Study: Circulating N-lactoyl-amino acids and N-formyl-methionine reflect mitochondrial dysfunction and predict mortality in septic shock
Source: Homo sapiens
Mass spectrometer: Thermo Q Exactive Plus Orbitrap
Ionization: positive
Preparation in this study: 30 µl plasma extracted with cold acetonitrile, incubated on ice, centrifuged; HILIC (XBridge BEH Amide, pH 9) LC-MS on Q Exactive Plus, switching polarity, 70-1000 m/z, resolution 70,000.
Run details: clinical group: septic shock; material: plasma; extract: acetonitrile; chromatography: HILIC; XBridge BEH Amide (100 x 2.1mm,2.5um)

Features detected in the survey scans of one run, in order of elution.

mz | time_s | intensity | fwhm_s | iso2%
665.419 | 145 | 8.3e4 | 29 | -
115.087 | 145 | 7.8e4 | 8 | -
178.086 | 145 | 7.4e4 | 11 | -
386.290 | 146 | 9.9e5 | 28 | -
185.096 | 146 | 5.9e5 | 28 | -
231.102 | 146 | 5.8e5 | 25 | -
384.274 | 146 | 3.7e5 | 29 | -
468.308 | 146 | 3.5e5 | 23 | -
152.028 | 146 | 3.4e5 | 8 | -
388.306 | 146 | 3.2e5 | 31 | -
391.211 | 146 | 3.2e5 | 24 | -
251.077 | 146 | 2.8e5 | 10 | -
482.360 | 146 | 2.3e5 | 23 | -
159.076 | 146 | 2.1e5 | 10 | -
137.046 | 146 | 2.1e5 | 10 | -
248.128 | 146 | 1.8e5 | 24 | -
95.024 | 146 | 1.8e5 | 7 | -
157.097 | 146 | 1.7e5 | 10 | -
390.126 | 146 | 1.6e5 | 29 | -
112.051 | 146 | 1.6e5 | 8 | -
134.081 | 146 | 1.4e5 | 10 | -
814.357 | 146 | 8.1e4 | 5 | -
184.108 | 147 | 1.4e6 | 26 | -
109.032 | 147 | 3.8e5 | 6 | -
129.066 | 147 | 2.0e5 | 11 | -
293.186 | 147 | 1.8e5 | 17 | -
285.181 | 147 | 1.4e5 | 22 | -
319.129 | 147 | 1.1e5 | 24 | -
262.103 | 147 | 1.0e5 | 10 | -
155.118 | 147 | 7.3e4 | 8 | -
171.080 | 148 | 1.6e5 | 19 | -
643.406 | 148 | 8.8e4 | 18 | -
302.233 | 150 | 9.3e5 | 22 | -
412.160 | 150 | 2.8e5 | 25 | -
262.130 | 150 | 1.6e5 | 11 | -
167.056 | 151 | 4.0e5 | 11 | -
377.123 | 151 | 2.0e5 | 24 | -
449.624 | 151 | 8.9e4 | 18 | -
373.201 | 151 | 8.5e4 | 24 | -
96.044 | 151 | 8.3e4 | 17 | -
145.097 | 152 | 7.3e5 | 11 | -
357.075 | 152 | 3.2e5 | 22 | -
128.071 | 152 | 1.6e5 | 13 | -
277.118 | 152 | 1.3e5 | 24 | -
467.166 | 153 | 3.3e5 | 10 | -
167.079 | 153 | 1.5e5 | 13 | -
185.111 | 153 | 1.1e5 | 30 | -
288.119 | 155 | 5.9e5 | 13 | -
208.097 | 155 | 1.8e5 | 24 | -
120.081 | 155 | 1.1e5 | 17 | -
270.108 | 155 | 1.0e5 | 13 | -
213.123 | 155 | 8.6e4 | 12 | -
158.092 | 156 | 9.7e5 | 11 | -
102.066 | 156 | 9.4e5 | 12 | -
127.087 | 157 | 6.9e5 | 11 | -
122.069 | 157 | 1.9e5 | 10 | -
111.092 | 157 | 8.0e4 | 14 | -
414.054 | 157 | 7.3e4 | 37 | -
172.040 | 159 | 6.9e5 | 10 | 5
336.217 | 159 | 4.0e5 | 20 | -
113.071 | 159 | 2.7e5 | 10 | -
81.033 | 159 | 2.0e5 | 6 | -
171.088 | 159 | 2.0e5 | 13 | -
201.123 | 159 | 1.7e5 | 12 | -
132.048 | 159 | 1.3e5 | 10 | -
234.043 | 159 | 1.1e5 | 12 | -
199.083 | 160 | 9.0e5 | 11 | -
139.050 | 160 | 2.1e5 | 12 | -
221.065 | 160 | 1.8e5 | 12 | -
567.079 | 160 | 1.7e5 | 11 | 37
464.299 | 160 | 1.5e5 | 11 | -
90.037 | 160 | 1.3e5 | 11 | -
181.108 | 160 | 8.3e4 | 11 | -
152.054 | 160 | 7.5e4 | 12 | -
196.083 | 162 | 1.5e5 | 10 | -
426.176 | 162 | 1.4e5 | 28 | -
180.088 | 162 | 1.3e5 | 11 | -
243.149 | 162 | 1.0e5 | 12 | -
186.113 | 163 | 5.3e5 | 18 | -
330.227 | 163 | 3.8e5 | 20 | -
116.071 | 163 | 3.7e5 | 13 | -
245.096 | 163 | 3.6e5 | 11 | -
359.262 | 163 | 3.0e5 | 26 | -
211.119 | 163 | 2.7e5 | 12 | -
356.243 | 163 | 2.5e5 | 41 | -
426.139 | 163 | 2.2e5 | 27 | -
301.220 | 163 | 1.0e5 | 18 | -
181.097 | 163 | 9.3e4 | 14 | -
432.213 | 163 | 9.2e4 | 11 | -
709.445 | 163 | 8.8e4 | 17 | -
222.149 | 163 | 8.4e4 | 14 | -
240.159 | 164 | 5.3e5 | 14 | -
81.033 | 164 | 2.5e5 | 5 | -
478.975 | 164 | 1.4e5 | 15 | -
171.113 | 164 | 1.1e5 | 12 | -
142.061 | 165 | 1.0e6 | 7 | 10
199.108 | 166 | 1.1e6 | 14 | -
493.650 | 166 | 1.7e5 | 14 | -
129.102 | 166 | 1.4e5 | 11 | -
101.107 | 166 | 1.2e5 | 10 | -
291.249 | 166 | 9.0e4 | 18 | -
687.432 | 166 | 8.4e4 | 14 | -
329.218 | 166 | 7.5e4 | 29 | -
512.336 | 168 | 2.7e5 | 37 | -
320.116 | 168 | 1.5e5 | 13 | -
731.459 | 168 | 8.5e4 | 13 | -
388.161 | 168 | 7.5e4 | 14 | -
358.259 | 169 | 1.4e6 | 26 | -
204.134 | 169 | 7.2e5 | 12 | -
235.119 | 169 | 2.1e5 | 12 | -
507.047 | 169 | 1.1e5 | 21 | -
753.472 | 169 | 1.1e5 | 12 | -
538.346 | 169 | 9.3e4 | 17 | -
288.230 | 169 | 8.4e4 | 13 | -
300.217 | 170 | 5.3e5 | 20 | -
174.087 | 170 | 2.3e5 | 11 | -
212.103 | 170 | 2.3e5 | 11 | -
316.114 | 170 | 2.1e5 | 11 | -
356.980 | 170 | 2.1e5 | 32 | -
230.101 | 170 | 2.0e5 | 19 | -
508.326 | 170 | 2.0e5 | 17 | -
523.001 | 170 | 1.9e5 | 19 | -
537.677 | 170 | 1.9e5 | 19 | -
248.168 | 170 | 1.8e5 | 19 | -
168.063 | 170 | 1.6e5 | 10 | -
84.081 | 170 | 1.5e5 | 12 | -
137.046 | 170 | 1.5e5 | 11 | -
587.107 | 170 | 1.3e5 | 24 | -
450.321 | 170 | 1.0e5 | 30 | -
432.311 | 170 | 9.7e4 | 30 | -
127.050 | 170 | 7.9e4 | 12 | -
382.259 | 170 | 7.2e4 | 26 | -
524.074 | 171 | 5.7e5 | 28 | 37
314.069 | 171 | 4.5e5 | 13 | -
198.062 | 171 | 2.7e5 | 11 | -
85.028 | 171 | 2.4e5 | 8 | -
167.074 | 171 | 2.1e5 | 11 | -
234.112 | 171 | 2.1e5 | 15 | -
529.029 | 171 | 2.0e5 | 29 | -
252.123 | 171 | 1.6e5 | 23 | -
131.045 | 171 | 1.6e5 | 11 | -
331.015 | 171 | 1.5e5 | 28 | -
154.053 | 171 | 1.4e5 | 11 | -
217.086 | 171 | 1.1e5 | 15 | -
144.982 | 171 | 1.1e5 | 47 | -
239.068 | 171 | 1.0e5 | 30 | -
659.024 | 171 | 1.0e5 | 27 | -
637.042 | 171 | 9.1e4 | 27 | -
166.086 | 171 | 7.6e4 | 29 | -
493.208 | 172 | 6.5e5 | 20 | -
161.092 | 172 | 5.4e5 | 8 | -
341.007 | 172 | 5.3e5 | 26 | -
115.050 | 172 | 2.2e5 | 12 | -
247.097 | 172 | 1.8e5 | 24 | -
247.095 | 172 | 1.8e5 | 25 | -
99.055 | 172 | 1.6e5 | 93 | -
132.987 | 172 | 1.3e5 | 20 | -
171.076 | 172 | 9.4e4 | 11 | -
127.039 | 172 | 7.6e4 | 19 | -
121.028 | 172 | 7.5e4 | 24 | -
143.082 | 174 | 1.2e6 | 20 | -
360.274 | 174 | 8.4e5 | 19 | -
105.066 | 174 | 3.0e5 | 10 | -
330.129 | 174 | 1.9e5 | 8 | -
245.092 | 174 | 1.7e5 | 11 | -
202.086 | 174 | 1.5e5 | 23 | -
130.050 | 174 | 1.5e5 | 31 | -
283.129 | 174 | 1.4e5 | 12 | -
101.071 | 174 | 1.4e5 | 17 | -
187.087 | 174 | 1.3e5 | 24 | -
187.063 | 174 | 1.3e5 | 14 | -
538.011 | 174 | 1.2e5 | 16 | -
146.060 | 174 | 1.1e5 | 25 | -
117.057 | 174 | 7.6e4 | 24 | -
188.071 | 175 | 1.6e6 | 25 | -
205.097 | 175 | 1.4e6 | 25 | 5
214.144 | 175 | 1.3e6 | 18 | -
130.065 | 175 | 1.1e6 | 24 | -
159.092 | 175 | 1.1e6 | 24 | -
154.123 | 175 | 7.2e5 | 19 | -
292.165 | 175 | 7.2e5 | 12 | -
183.074 | 175 | 7.1e5 | 11 | 14
140.082 | 175 | 3.6e5 | 11 | -
218.081 | 175 | 3.5e5 | 23 | -
118.065 | 175 | 2.6e5 | 18 | -
248.105 | 175 | 2.4e5 | 24 | -
170.060 | 175 | 2.4e5 | 13 | -
132.081 | 175 | 1.7e5 | 23 | -
100.039 | 175 | 1.3e5 | 11 | -
581.703 | 175 | 9.6e4 | 26 | -
278.150 | 175 | 8.7e4 | 12 | -
632.087 | 175 | 7.7e4 | 29 | -
775.485 | 175 | 7.5e4 | 19 | -
180.066 | 176 | 7.4e5 | 19 | -
334.124 | 176 | 4.0e5 | 11 | -
125.071 | 176 | 2.3e5 | 26 | -
162.058 | 176 | 1.6e5 | 22 | -
174.055 | 176 | 1.5e5 | 16 | -
166.050 | 176 | 1.1e5 | 30 | -
181.053 | 176 | 7.8e4 | 12 | -
797.498 | 176 | 7.7e4 | 17 | -
305.161 | 177 | 5.5e5 | 26 | -
259.165 | 177 | 3.5e5 | 16 | -
170.092 | 177 | 3.0e5 | 18 | -
200.103 | 177 | 1.9e5 | 22 | -
100.112 | 177 | 1.5e5 | 39 | -
567.027 | 177 | 1.2e5 | 24 | -
291.072 | 177 | 1.0e5 | 18 | -
194.085 | 177 | 8.3e4 | 11 | -
285.064 | 178 | 1.5e6 | 10 | 7
105.034 | 178 | 6.0e5 | 19 | -
166.072 | 178 | 4.0e5 | 11 | -
197.084 | 178 | 2.8e5 | 11 | -
583.255 | 178 | 2.7e5 | 20 | -
515.190 | 178 | 2.4e5 | 8 | -
236.126 | 178 | 2.2e5 | 12 | -
552.352 | 178 | 1.4e5 | 22 | -
187.108 | 178 | 1.0e5 | 10 | -
279.157 | 178 | 8.9e4 | 17 | -
305.110 | 178 | 7.7e4 | 15 | -
274.105 | 178 | 7.4e4 | 12 | -
185.092 | 180 | 7.4e5 | 11 | -
195.077 | 180 | 5.9e5 | 13 | -
219.066 | 180 | 1.1e5 | 10 | -
551.186 | 180 | 1.0e5 | 8 | -
272.197 | 180 | 7.8e4 | 16 | -
112.051 | 181 | 1.3e6 | 11 | -
293.147 | 181 | 9.4e5 | 17 | -
122.081 | 181 | 7.0e5 | 18 | -
120.044 | 181 | 5.7e5 | 13 | -
141.139 | 181 | 1.4e5 | 11 | -
245.027 | 181 | 1.3e5 | 18 | -
152.059 | 181 | 7.5e4 | 11 | -
308.085 | 182 | 1.6e6 | 10 | -
321.060 | 182 | 6.4e5 | 10 | 9
324.059 | 182 | 6.3e5 | 9 | 7
246.109 | 182 | 5.7e5 | 10 | -
281.147 | 182 | 2.8e5 | 13 | -
137.071 | 182 | 2.2e5 | 22 | -
136.062 | 182 | 2.2e5 | 12 | -
309.121 | 182 | 1.4e5 | 13 | -
359.124 | 182 | 1.3e5 | 15 | -
198.058 | 182 | 1.3e5 | 12 | -
584.258 | 182 | 1.1e5 | 18 | -
587.182 | 182 | 1.0e5 | 7 | -
590.182 | 182 | 1.0e5 | 7 | -
291.133 | 182 | 7.7e4 | 20 | -
434.145 | 182 | 7.6e4 | 22 | -
145.076 | 182 | 7.5e4 | 13 | -
341.157 | 183 | 5.9e5 | 9 | -
75.055 | 183 | 1.8e5 | 31 | -
247.043 | 183 | 9.7e4 | 12 | -
183.088 | 184 | 8.5e5 | 11 | -
174.998 | 184 | 5.9e5 | 11 | -
235.129 | 184 | 5.0e5 | 10 | -
199.001 | 184 | 1.6e5 | 24 | -
315.203 | 184 | 1.3e5 | 7 | -
415.100 | 184 | 1.2e5 | 11 | -
190.972 | 184 | 1.1e5 | 11 | -
138.043 | 186 | 4.0e5 | 4 | -
441.124 | 186 | 3.4e5 | 6 | -
295.105 | 186 | 2.7e5 | 7 | -
308.183 | 186 | 2.6e5 | 8 | -
280.115 | 186 | 1.8e5 | 8 | -
104.992 | 186 | 1.7e5 | 12 | -
181.061 | 186 | 1.4e5 | 13 | -
261.098 | 186 | 1.3e5 | 8 | -
451.007 | 186 | 1.2e5 | 10 | -
224.029 | 186 | 1.1e5 | 12 | -
346.259 | 186 | 1.0e5 | 15 | -
405.128 | 186 | 1.0e5 | 5 | -
305.186 | 186 | 9.5e4 | 10 | -
174.103 | 186 | 9.3e4 | 6 | -
144.987 | 186 | 7.2e4 | 7 | -
415.170 | 187 | 2.1e5 | 5 | -
305.197 | 187 | 1.9e5 | 6 | -
83.278 | 187 | 1.1e5 | 6 | -
429.185 | 187 | 1.1e5 | 5 | -
286.215 | 187 | 9.0e4 | 7 | -
611.054 | 187 | 8.2e4 | 11 | -
596.712 | 187 | 7.4e4 | 24 | -
273.084 | 188 | 1.1e6 | 6 | -
181.010 | 188 | 4.4e5 | 6 | -
200.054 | 188 | 2.7e5 | 6 | -
160.025 | 188 | 1.7e5 | 5 | -
195.099 | 188 | 1.2e5 | 7 | -
402.285 | 188 | 1.2e5 | 10 | -
421.147 | 188 | 1.1e5 | 11 | -
110.035 | 188 | 9.3e4 | 10 | -
88.051 | 188 | 8.7e4 | 6 | -
303.087 | 188 | 8.4e4 | 6 | -
373.037 | 188 | 7.6e4 | 6 | -
138.043 | 189 | 7.6e5 | 6 | -
267.009 | 189 | 2.6e5 | 18 | -
138.055 | 189 | 2.0e5 | 6 | -
186.076 | 189 | 1.5e5 | 8 | -
481.018 | 189 | 1.4e5 | 7 | -
481.067 | 189 | 1.3e5 | 5 | -
215.103 | 189 | 1.2e5 | 6 | -
226.069 | 189 | 8.6e4 | 5 | -
495.147 | 190 | 1.2e6 | 7 | 6
257.113 | 190 | 8.5e5 | 12 | -
121.032 | 190 | 5.4e5 | 8 | -
272.086 | 190 | 3.9e5 | 5 | -
396.162 | 190 | 3.7e5 | 9 | -
141.038 | 190 | 2.0e5 | 6 | -
85.028 | 190 | 2.0e5 | 7 | -
248.078 | 190 | 1.5e5 | 5 | -
481.218 | 190 | 8.4e4 | 8 | -
313.133 | 192 | 7.8e5 | 24 | -
360.274 | 192 | 7.1e5 | 13 | -
251.102 | 192 | 3.7e5 | 12 | -
158.118 | 192 | 1.6e5 | 5 | -
274.201 | 193 | 9.7e5 | 12 | -
113.034 | 193 | 3.5e5 | 14 | -
596.378 | 193 | 1.2e5 | 14 | -
370.172 | 194 | 1.2e6 | 9 | -
172.119 | 194 | 1.2e6 | 12 | -
152.022 | 194 | 9.6e5 | 9 | -
114.735 | 194 | 9.4e5 | 12 | -
463.116 | 194 | 5.8e5 | 7 | -
86.071 | 194 | 3.8e5 | 6 | -
493.126 | 194 | 2.5e5 | 5 | -
155.093 | 194 | 1.9e5 | 14 | -
248.059 | 194 | 1.5e5 | 9 | -
287.175 | 195 | 6.6e5 | 9 | -
307.065 | 195 | 5.5e5 | 7 | -
376.029 | 195 | 3.3e5 | 8 | -
420.124 | 195 | 2.1e5 | 6 | -
302.196 | 196 | 1.1e6 | 9 | -
113.405 | 196 | 1.1e6 | 8 | -
371.167 | 196 | 4.8e5 | 9 | -
99.043 | 196 | 4.6e5 | 12 | -
72.044 | 196 | 1.5e5 | 7 | -
354.047 | 197 | 3.9e5 | 9 | -
258.108 | 197 | 2.3e5 | 9 | -
71.048 | 197 | 1.8e5 | 7 | -
208.133 | 197 | 1.7e5 | 10 | -
226.082 | 199 | 9.8e5 | 12 | -
124.087 | 199 | 3.7e5 | 76 | -
256.300 | 199 | 1.6e5 | 12 | -
477.186 | 200 | 1.3e6 | 13 | -
114.733 | 200 | 1.3e6 | 8 | -
113.404 | 200 | 1.2e6 | 6 | -
284.185 | 200 | 1.1e6 | 13 | -
279.131 | 200 | 7.8e5 | 8 | -
112.050 | 200 | 5.6e5 | 13 | -
86.071 | 200 | 5.0e5 | 6 | -
80.049 | 200 | 4.5e5 | 14 | -
227.011 | 200 | 3.2e5 | 8 | -
198.058 | 200 | 1.9e5 | 9 | -
330.227 | 201 | 1.5e6 | 12 | -
370.208 | 201 | 1.1e6 | 12 | -
425.189 | 201 | 6.2e5 | 6 | -
358.208 | 201 | 4.5e5 | 7 | -
80.948 | 201 | 3.8e5 | 17 | -
96.922 | 201 | 9.2e4 | 16 | -
356.192 | 202 | 6.6e5 | 8 | -
195.076 | 202 | 2.5e5 | 8 | -
255.145 | 202 | 1.1e5 | 5 | -
79.228 | 202 | 9.2e4 | 6 | -
167.076 | 203 | 4.4e5 | 9 | -
120.044 | 203 | 2.9e5 | 7 | -
96.044 | 203 | 1.9e5 | 7 | -
122.096 | 203 | 1.3e5 | 16 | -
167.045 | 203 | 1.3e5 | 6 | -
180.088 | 204 | 1.0e6 | 7 | -
272.185 | 204 | 8.5e5 | 11 | -
410.144 | 204 | 6.5e5 | 11 | -
269.074 | 204 | 4.9e5 | 7 | -
175.071 | 204 | 4.2e5 | 6 | -
220.137 | 204 | 1.5e5 | 6 | -
170.092 | 204 | 8.3e4 | 6 | -
269.149 | 204 | 8.1e4 | 12 | -
285.123 | 204 | 7.3e4 | 7 | -
240.071 | 206 | 1.3e6 | 19 | -
229.082 | 206 | 1.0e6 | 8 | -
142.086 | 206 | 9.0e5 | 8 | -
181.061 | 206 | 5.6e5 | 10 | -
133.050 | 206 | 5.3e5 | 8 | -
114.027 | 206 | 4.2e5 | 7 | -
157.061 | 206 | 4.2e5 | 8 | -
97.028 | 206 | 4.1e5 | 8 | -
156.077 | 206 | 4.0e5 | 10 | -
367.223 | 206 | 3.0e5 | 7 | -
85.028 | 206 | 2.3e5 | 7 | -
160.133 | 206 | 1.7e5 | 13 | -
223.096 | 206 | 1.7e5 | 9 | -
351.066 | 206 | 1.6e5 | 8 | -
368.253 | 206 | 1.2e5 | 6 | -
359.196 | 206 | 1.2e5 | 7 | -
248.128 | 206 | 8.4e4 | 7 | -
346.259 | 206 | 7.6e4 | 7 | -
261.183 | 206 | 7.4e4 | 7 | -
211.071 | 207 | 3.6e5 | 8 | -
194.118 | 207 | 3.5e5 | 32 | -
417.195 | 207 | 2.6e5 | 24 | -
111.055 | 207 | 1.9e5 | 13 | -
155.081 | 207 | 1.5e5 | 8 | -
170.081 | 207 | 1.5e5 | 10 | -
